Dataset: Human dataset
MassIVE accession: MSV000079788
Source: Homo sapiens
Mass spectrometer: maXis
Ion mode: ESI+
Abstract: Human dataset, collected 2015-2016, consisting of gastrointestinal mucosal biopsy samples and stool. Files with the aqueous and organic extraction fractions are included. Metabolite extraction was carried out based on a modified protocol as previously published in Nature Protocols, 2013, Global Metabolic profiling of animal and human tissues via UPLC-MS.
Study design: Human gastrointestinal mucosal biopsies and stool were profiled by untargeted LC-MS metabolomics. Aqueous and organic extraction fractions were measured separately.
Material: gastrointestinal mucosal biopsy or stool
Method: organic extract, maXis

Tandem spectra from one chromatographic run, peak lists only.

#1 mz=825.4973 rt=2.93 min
strong (>30%): 284.1206 397.2030 486.2504
medium (5-30%): 155.0786 199.1768 203.1353 227.1728 256.1263 285.1231 300.1508 369.2069 398.2053 487.2514 510.2840 599.3323 623.3687 736.4506 825.4953

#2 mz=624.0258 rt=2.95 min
strong (>30%): 622.0231
medium (5-30%): 539.9995
weak (<5%): 475.9869 477.9831 558.0093

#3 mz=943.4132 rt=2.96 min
strong (>30%): 279.1029 318.1508
medium (5-30%): 199.0980 251.1089 300.1405 319.1537 330.1652 348.1201 392.1801 461.1989 465.2109 479.2074 495.1805 598.2751 608.2592 609.2629 626.2687 943.4123

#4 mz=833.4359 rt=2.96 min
strong (>30%): 186.1144 214.1082 219.1382 243.1233 247.1318 357.1589 360.2098 489.2451 603.2847 702.3456
medium (5-30%): 244.0793 343.1447 456.2223 586.2562 674.3522 685.3238 703.3481 833.4348

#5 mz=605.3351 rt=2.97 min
strong (>30%): 120.0745 157.1246 185.1198 256.1520 279.1540
medium (5-30%): 121.0780 186.1221 191.1084 219.1025 257.1544 290.1342 299.1936 303.0852 307.1391 327.1877 327.2314 403.2138 446.2515

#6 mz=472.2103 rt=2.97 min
strong (>30%): 120.0746 206.0893 251.1085 279.1014
medium (5-30%): 104.0476 171.1045 185.0831 199.0992 201.1133 207.1002 221.1031 231.0856 233.1530 252.1101 300.1406 318.1499 330.1644 348.1738

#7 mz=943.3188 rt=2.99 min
strong (>30%): 279.0745 318.1183
medium (5-30%): 171.0866 199.0776 251.0839 300.1101 319.1205 330.1325 348.0863 392.1415 461.1515 462.1561 465.1648 479.1605 495.1313 608.1978 626.2062 943.3159

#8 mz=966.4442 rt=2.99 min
strong (>30%): 200.0717 201.0924 244.1290 296.1527 314.1600 357.1961 385.1856 513.2252 726.3041 839.3752 966.4450
medium (5-30%): 297.1542 313.1396 453.1772 470.2617 627.2521 708.3002 727.3110

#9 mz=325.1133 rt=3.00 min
strong (>30%): 183.0363 193.0529
medium (5-30%): 96.9473 123.0175 123.0612 133.0449 148.0315 158.9609 161.0704 165.0319 167.0452 182.9754 183.0722 205.0195 206.1024 211.0800 323.1026 325.1143

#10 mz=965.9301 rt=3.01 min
strong (>30%): 201.0903 244.1252 296.1481 314.1544 357.1908 385.1805 726.2932
medium (5-30%): 183.0822 200.0704 313.1346 402.2047 470.2561 513.2203 623.2479 627.2426 736.3121 839.3593 965.9294

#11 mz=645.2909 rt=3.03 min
strong (>30%): 200.0695 212.0680 244.1250 296.1475 299.1221 325.1330
medium (5-30%): 147.0887 171.0851 183.0821 184.0778 187.1128 201.0898 213.0717 284.1507 313.1351 357.1913 453.1700 524.1941

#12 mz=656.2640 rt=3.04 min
strong (>30%): 104.0460 120.0724 127.0780 132.0961 143.0349 143.1093 171.1003 175.0777 201.1095 202.0708 203.0703 207.0968 212.0777 230.0613 235.0916 246.0736 247.1128 260.0881

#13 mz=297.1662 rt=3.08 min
strong (>30%): 207.9880 238.0009
medium (5-30%): 95.0856 123.0426 125.0940 133.0641 151.9989 179.9957 198.0037 208.9886 209.9891 225.9987 226.0341 239.0031 239.9969 255.0197 256.0117 297.1638

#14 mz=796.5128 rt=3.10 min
strong (>30%): 169.1321 197.1277 227.1756 245.1842 310.2101 441.3018 442.3105 552.3329 665.4211 796.5197
medium (5-30%): 198.1313 199.1806 356.2118 439.2415 445.0901 453.2717 454.2679 570.3466

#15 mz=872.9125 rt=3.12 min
strong (>30%): 143.1166 175.0895 175.1174 203.0836 260.1052 345.1938 373.1883
medium (5-30%): 127.0863 246.0885 261.1088 302.1536 346.1967 428.2320 451.2279 564.3112 793.3803 794.3849 872.9150

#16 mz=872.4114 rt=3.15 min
strong (>30%): 203.0836 260.1054 345.1931
medium (5-30%): 127.0855 143.1181 175.0908 175.1182 262.1087 302.1535 304.1609 373.1897 391.1431 428.2256 451.2266 564.3115 573.2471 794.3929 872.4036

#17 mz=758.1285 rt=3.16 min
strong (>30%): 199.1793 212.1043 244.1635 325.1845 428.2441 546.8350 736.4403
medium (5-30%): 200.1013 214.1163 227.1736 280.1645 327.2021 357.2512 410.2406 440.2817 453.2453 524.2797 623.3510

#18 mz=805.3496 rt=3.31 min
strong (>30%): 120.0793 143.1174 148.0592 175.0887 203.0834 260.1065 295.1278
medium (5-30%): 127.0839 171.1087 201.1262 214.1156 230.0714 296.1299 302.1537 345.1992 349.1368 473.2151 602.7513

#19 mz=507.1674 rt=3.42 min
strong (>30%): 133.0637 189.0209 207.0317 225.0425 243.0524 375.1107
medium (5-30%): 134.0683 226.0452 282.0676 283.0709 298.0636 300.0793 310.0648 328.0746 339.0886 357.1004 358.1001 372.0627

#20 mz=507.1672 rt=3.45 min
strong (>30%): 266.1711
medium (5-30%): 120.0792 133.0619 189.0199 207.0293 225.0389 243.0553 265.1420 265.1800 267.1786 282.0683 282.1354 283.0713 300.1474 309.1839 318.1555 321.1594 332.0808

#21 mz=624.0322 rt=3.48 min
strong (>30%): 622.0288
medium (5-30%): 477.9888 540.0044
weak (<5%): 558.0143

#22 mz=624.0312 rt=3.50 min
strong (>30%): 622.0284
medium (5-30%): 540.0040
weak (<5%): 393.9686 477.9877 558.0143

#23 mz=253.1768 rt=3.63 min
strong (>30%): 253.1755
medium (5-30%): 101.0295 105.0679 107.0856 115.9628 117.9950 118.9665 135.0865 139.0495 142.0707 147.0801 149.1356 159.1196 173.0208 173.1278 185.0597 195.0972 236.0071

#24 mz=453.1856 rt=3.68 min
strong (>30%): 453.1852
medium (5-30%): 105.0711 123.0796 126.9869 152.0316 179.0654 195.0994 237.1056 255.0560 275.1090 301.1041 303.1190 313.2691 341.1908 367.1819 395.2367 431.0988 433.2269

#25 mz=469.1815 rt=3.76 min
strong (>30%): 133.0649 469.1813
medium (5-30%): 134.0718 151.0711 184.0847 193.0646 197.1236 225.0374 235.1237 237.0923 273.1332 286.1255 287.0509 319.1144 352.0633 407.3051 451.1650 467.2614

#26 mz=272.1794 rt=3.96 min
strong (>30%): 109.0987 149.1286 151.1441 195.1335
medium (5-30%): 107.0832 110.1014 111.0777 125.0924 135.0768 137.0930 139.0717 153.0878 167.1395 175.1431 191.1379 193.1537 196.1373 255.1551

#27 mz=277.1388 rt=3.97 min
strong (>30%): 277.1357
medium (5-30%): 91.0638 123.0830 126.0982 135.0784 149.0202 152.9460 165.0870 168.9956 169.9297 177.1248 188.1154 195.1844 198.0133 203.0857 214.1147 234.0639 243.0529

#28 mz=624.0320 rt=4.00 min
strong (>30%): 622.0285
medium (5-30%): 477.9872 540.0043
weak (<5%): 393.9696 475.9923 558.0146

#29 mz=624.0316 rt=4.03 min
strong (>30%): 622.0287
medium (5-30%): 540.0047
weak (<5%): 393.9685 455.9862 475.9920 477.9879 558.0149

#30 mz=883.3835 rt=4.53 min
strong (>30%): 453.1862
medium (5-30%): 110.0724 129.1013 133.0634 167.1417 184.1199 220.1752 265.1409 301.0180 335.1779 386.1533 399.2224 423.2768 441.2364 454.1915 455.1772 539.5965 649.6477

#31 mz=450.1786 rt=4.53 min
strong (>30%): 105.0691 119.0831 133.0651 135.0789 136.0767 139.0027 149.0272 184.9921 200.0847 223.1346 237.1095 248.1763 279.1608 335.2216 342.0654 354.0825 412.1578
medium (5-30%): 190.0878

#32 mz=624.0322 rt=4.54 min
strong (>30%): 622.0289
medium (5-30%): 477.9879 540.0045
weak (<5%): 393.9699 475.9927 558.0152

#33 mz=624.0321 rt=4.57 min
strong (>30%): 622.0287
medium (5-30%): 477.9879 540.0042
weak (<5%): 393.9692 558.0139

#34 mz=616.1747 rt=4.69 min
strong (>30%): 557.1612 616.1730
medium (5-30%): 130.0856 133.0610 155.0810 163.0678 177.0443 203.1129 215.0891 311.9828 317.1353 395.1103 477.9974 498.1466 540.0054 555.1641 558.1621 614.1773

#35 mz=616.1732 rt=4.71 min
strong (>30%): 557.1616 616.1727
medium (5-30%): 181.0792 244.1003 263.0797 309.0859 317.1369 333.9434 348.1913 351.2134 393.9652 424.1808 498.1457 540.0032 555.1614 558.1631 559.1685 614.1830

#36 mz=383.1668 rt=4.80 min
strong (>30%): 175.0143 331.1299
medium (5-30%): 147.1166 181.0269 193.0292 227.0470 231.0784 275.0659
weak (<5%): 91.0551 98.9861 140.9028 147.0754 169.9986 185.0111 189.0916 202.0436 274.3370 364.1945

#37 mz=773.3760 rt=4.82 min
strong (>30%): 331.1296 387.1925
medium (5-30%): 175.0142 275.0669 332.1334 388.1960
weak (<5%): 231.0762

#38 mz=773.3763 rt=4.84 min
strong (>30%): 331.1301 387.1919
medium (5-30%): 175.0138 231.0768 275.0682 332.1332 388.1953 389.1937 437.1913
weak (<5%): 151.0822 227.0452 331.1834 333.1287 438.1974

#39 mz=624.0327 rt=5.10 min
strong (>30%): 622.0287
medium (5-30%): 477.9881 540.0048
weak (<5%): 475.9922 558.0145

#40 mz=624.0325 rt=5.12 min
strong (>30%): 622.0287
medium (5-30%): 540.0043
weak (<5%): 393.9703 477.9880 558.0140

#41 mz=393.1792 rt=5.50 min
strong (>30%): 393.1790
medium (5-30%): 104.1066 137.0457 139.1105 140.9995 184.0732 229.9272 328.9910 348.0172
weak (<5%): 125.0043 158.1557 249.1228 253.8986 307.9967 312.8015 319.1905 332.2184 332.9579

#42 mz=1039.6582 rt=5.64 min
strong (>30%): 520.3347
medium (5-30%): 104.1059 184.0717 521.3377 1039.6593
weak (<5%): 502.3234 522.3405

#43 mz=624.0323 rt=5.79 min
strong (>30%): 622.0286
medium (5-30%): 477.9875 540.0047
weak (<5%): 393.9690 475.9924 558.0153

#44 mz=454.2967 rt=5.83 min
strong (>30%): 313.2748
medium (5-30%): 155.0100 282.2793 314.2769
weak (<5%): 239.2366 283.2822

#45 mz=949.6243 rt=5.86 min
strong (>30%): 496.3401
medium (5-30%): 104.1068 184.0735 497.3430
weak (<5%): 478.3281 498.3451

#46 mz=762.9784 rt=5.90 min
strong (>30%): 104.1069 515.3135
medium (5-30%): 105.1102 184.0729 240.0990 313.2754 459.2463 478.3293 479.3353 485.7770 486.2806 496.3376 515.8162 516.3171 518.3218 534.2857 762.9804
weak (<5%): 437.1984

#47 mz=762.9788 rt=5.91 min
strong (>30%): 104.1068
medium (5-30%): 105.1099 184.0723 313.2747 459.2445 460.2502 478.2583 478.3283 479.3344 485.7735 486.2791 496.3400 497.3386 515.3126 515.8134 516.3131 518.3215 762.9714

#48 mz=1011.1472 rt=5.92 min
strong (>30%): 104.1070 459.2480 518.3210
medium (5-30%): 460.2519 496.3386 515.3121 519.3242
weak (<5%): 105.1098 184.0723 510.3543 515.8163 520.3300 762.9769 763.4806 1011.1467

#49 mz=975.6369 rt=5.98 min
strong (>30%): 184.0727 496.3368 497.3389
medium (5-30%): 104.1063 136.0775 339.2899 356.1919 360.1856 478.3302 496.4002 498.3397
weak (<5%): 103.0394 155.0439 158.0932 221.9619 258.1127 290.2898 476.2645

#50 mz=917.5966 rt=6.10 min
strong (>30%): 339.2889 438.2972 480.3080
medium (5-30%): 266.2833 284.2929 308.2944 340.2918 419.2550 420.2834 439.3002 462.2961 463.3000 481.3098 482.3141
weak (<5%): 155.0101 216.0616

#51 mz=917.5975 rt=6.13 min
strong (>30%): 339.2891 438.2969 480.3073
medium (5-30%): 155.0097 266.2839 284.2943 308.2948 340.2921 419.2555 420.2850 439.2998 462.2969 463.3009 481.3108 482.3135
weak (<5%): 216.0625 267.2866 341.2927

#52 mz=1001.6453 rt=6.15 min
strong (>30%): 522.3501
medium (5-30%): 104.1058 184.0716 523.3533 524.3551
weak (<5%): 480.3392 504.3389

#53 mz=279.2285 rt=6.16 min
strong (>30%): 104.1060 112.9892 118.9181 124.9975 136.9292 162.9450 180.9549 184.0716 198.9660
medium (5-30%): 95.0834 154.9401 166.0699 172.9492 185.0777 192.9545 210.9650 217.9827 254.9875

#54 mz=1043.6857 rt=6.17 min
strong (>30%): 184.0709 522.3489 523.3502
medium (5-30%): 104.1054 504.3356 524.3514 1043.6847
weak (<5%): 505.3383

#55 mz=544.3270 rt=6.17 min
strong (>30%): 485.2544
medium (5-30%): 104.1050 146.9787 339.2825 486.2569 544.3262
weak (<5%): 184.0693 340.2856 487.2577 504.3344

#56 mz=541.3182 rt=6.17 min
strong (>30%): 104.1050 485.2545
medium (5-30%): 146.9787 339.2822 486.2574 504.3347
weak (<5%): 184.0697 475.2018

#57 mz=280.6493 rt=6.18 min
strong (>30%): 104.1041 112.9878 118.9166 124.9970 136.9288 162.9432 180.9541 184.0686 198.9632
medium (5-30%): 130.9973 154.9380 166.0583 185.0728 192.9516 210.9663 228.9724 240.0936 254.9860

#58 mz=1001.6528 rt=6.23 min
strong (>30%): 522.3530 523.3578
medium (5-30%): 104.1054 184.0720 339.2865 504.3376 505.3473 510.3526 524.3617 525.3732
weak (<5%): 265.2543 458.5600 480.3430 496.3367 518.3169 522.4498 544.3369 743.6424

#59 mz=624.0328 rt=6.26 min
strong (>30%): 622.0287
medium (5-30%): 477.9893 540.0046 558.0146
weak (<5%): 393.9704 455.9855 475.9930 624.0295

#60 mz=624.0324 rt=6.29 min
strong (>30%): 622.0289
medium (5-30%): 477.9877 540.0052
weak (<5%): 393.9675 455.9860 475.9926 558.0143 624.0317

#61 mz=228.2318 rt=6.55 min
strong (>30%): 228.2310
medium (5-30%): 97.9674 100.9309 114.0907 119.9812 135.9487 141.9927 145.9277 148.0897 149.0871 154.9921 155.9140 159.9658 161.1193 163.9383 172.0888 181.0982 185.0121

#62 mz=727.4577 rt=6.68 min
strong (>30%): 727.4579
weak (<5%): 111.1217 135.0888 143.0960 184.0722 220.1797 247.2048 271.1593 313.2730 342.3044 357.1353 405.2940 435.1926 511.1956 634.1268 641.3369 667.6089 673.3478

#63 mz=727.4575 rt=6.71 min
strong (>30%): 727.4574
medium (5-30%): 184.0734
weak (<5%): 123.0664 148.0847 166.1640 169.0281 289.2477 292.2336 306.9825 313.2691 319.2171 327.0003 408.2647 463.2539 477.3322 487.2105 497.1856 622.0168

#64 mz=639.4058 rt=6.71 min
strong (>30%): 639.4066
medium (5-30%): 184.0716
weak (<5%): 104.1035 126.0636 194.1212 221.1394 228.9397 243.1758 248.2045 271.9880 301.0904 341.3029 343.2265 399.4090 446.3073 468.2300 498.4585 553.2933

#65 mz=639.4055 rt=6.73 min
strong (>30%): 639.4061
medium (5-30%): 184.0723
weak (<5%): 141.0571 185.0738 189.1490 200.7797 227.1327 274.8706 287.1459 337.9639 341.2093 341.3048 365.3105 459.2253 539.2779 553.3020 596.5924 611.7873

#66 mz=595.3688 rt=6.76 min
strong (>30%): 595.3693
weak (<5%): 104.1080 155.0621 156.0710 184.0703 227.9623 282.1614 298.8853 301.1343 315.1695 317.2022 319.2135 331.1705 357.9560 378.9813 509.2616 524.3524 538.2812

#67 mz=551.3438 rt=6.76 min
strong (>30%): 551.3438
medium (5-30%): 104.1051 184.0692 506.3505 507.3535
weak (<5%): 124.9974 211.0277 220.0343 240.0943 282.0046 311.0170 341.2997 378.9779 465.2391 524.2526 524.3602 525.3641 539.2542

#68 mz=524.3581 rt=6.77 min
strong (>30%): 104.1041 184.0694
medium (5-30%): 124.9959 185.0707 341.2941 506.3440 524.3558
weak (<5%): 166.0573 258.1017

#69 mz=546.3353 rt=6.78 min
strong (>30%): 104.1036 487.2641
medium (5-30%): 146.9768 341.2933 342.2969 488.2668 546.3348
weak (<5%): 291.2213 489.2690 506.3452

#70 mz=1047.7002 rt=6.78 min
strong (>30%): 524.3550
medium (5-30%): 104.1036 184.0675 525.3576 1047.7008
weak (<5%): 506.3437 526.3594

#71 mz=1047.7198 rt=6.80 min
strong (>30%): 524.3634
medium (5-30%): 104.1053 184.0710 525.3663 1047.7189
weak (<5%): 506.3510 526.3673

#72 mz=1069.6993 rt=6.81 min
strong (>30%): 104.1053 487.2712 546.3441
medium (5-30%): 488.2729 524.3624 547.3478 548.3506 1069.7007
weak (<5%): 105.1093 184.0711 489.2770 506.3538 525.3684 538.3755

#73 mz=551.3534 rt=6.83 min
strong (>30%): 551.3544
medium (5-30%): 184.0730 367.3188 368.3236
weak (<5%): 98.9841 104.1069 111.0455 155.0097 156.0748 173.0201 186.0827 293.2834 294.2831 380.3145 381.3210 447.2846 506.3571 524.3688

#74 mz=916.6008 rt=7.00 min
strong (>30%): 466.3279
medium (5-30%): 294.3146 295.3179 312.3255 313.3295 448.3173 467.3293
weak (<5%): 155.0101 423.2851 468.3345
